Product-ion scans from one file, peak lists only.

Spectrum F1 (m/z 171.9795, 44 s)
127.881 (2), 128.877 (27), 134.864 (13), 136.861 (11), 141.981 (7), 153.996 (4), 171.980 (100)

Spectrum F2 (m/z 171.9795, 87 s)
128.877 (28), 134.864 (17), 136.862 (23), 141.981 (5), 153.995 (14), 154.138 (2), 171.980 (100)

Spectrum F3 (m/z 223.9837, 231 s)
57.974 (5), 134.006 (100)

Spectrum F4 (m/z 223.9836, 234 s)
57.974 (6), 134.006 (100)

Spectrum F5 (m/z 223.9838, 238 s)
57.974 (6), 134.006 (100)

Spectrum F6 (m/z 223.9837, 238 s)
134.006 (100)

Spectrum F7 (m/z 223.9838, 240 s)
134.006 (100)

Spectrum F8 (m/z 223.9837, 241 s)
134.006 (100)

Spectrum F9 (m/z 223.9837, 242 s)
57.974 (46), 134.006 (100)

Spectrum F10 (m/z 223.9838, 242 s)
134.006 (100)

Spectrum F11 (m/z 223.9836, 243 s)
57.974 (6), 134.006 (100)

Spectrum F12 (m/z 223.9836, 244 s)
134.006 (100)

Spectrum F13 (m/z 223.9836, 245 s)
57.974 (46), 134.006 (100)

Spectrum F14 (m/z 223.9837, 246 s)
57.974 (6), 134.006 (100)

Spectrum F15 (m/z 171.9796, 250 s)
72.986 (1), 99.950 (1), 128.876 (9), 134.864 (11), 136.861 (9), 141.981 (7), 153.995 (1), 171.980 (100)

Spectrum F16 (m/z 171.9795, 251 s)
128.877 (7), 134.864 (9), 136.861 (8), 141.981 (6), 153.995 (2), 171.980 (100)

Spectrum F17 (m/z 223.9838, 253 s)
134.006 (100)

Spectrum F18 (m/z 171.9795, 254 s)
128.877 (5), 134.864 (7), 136.862 (6), 141.981 (7), 153.996 (2), 171.980 (100)

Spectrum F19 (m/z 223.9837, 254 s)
57.974 (45), 134.006 (100), 167.060 (6)

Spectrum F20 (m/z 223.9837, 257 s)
57.974 (41), 134.006 (100)

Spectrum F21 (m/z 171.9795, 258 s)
61.987 (1), 128.877 (8), 134.864 (11), 136.003 (1), 136.861 (11), 141.982 (7), 153.996 (2), 171.979 (100)

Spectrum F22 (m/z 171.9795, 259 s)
102.079 (1), 127.880 (1), 128.877 (11), 134.864 (12), 136.861 (14), 141.981 (5), 153.995 (3), 167.080 (1), 171.980 (100)

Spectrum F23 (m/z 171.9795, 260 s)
61.987 (7), 70.979 (4), 124.979 (4), 128.877 (20), 134.864 (53), 136.003 (5), 136.861 (65), 141.981 (55), 153.996 (17), 171.979 (100)

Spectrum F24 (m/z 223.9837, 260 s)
134.006 (100)

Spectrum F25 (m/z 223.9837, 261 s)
57.974 (25), 134.006 (100)

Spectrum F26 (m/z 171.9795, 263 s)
61.987 (5), 68.997 (10), 78.918 (6), 127.880 (6), 128.877 (34), 134.864 (67), 136.861 (81), 141.981 (33), 153.995 (37), 171.979 (100)

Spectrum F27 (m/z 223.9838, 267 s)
134.006 (100)

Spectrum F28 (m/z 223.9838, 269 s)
123.901 (6), 134.006 (100), 141.001 (6)

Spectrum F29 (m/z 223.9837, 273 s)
134.006 (100), 141.001 (3), 167.060 (4)

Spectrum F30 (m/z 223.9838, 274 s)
57.974 (46), 123.901 (4), 134.006 (100), 167.060 (4)
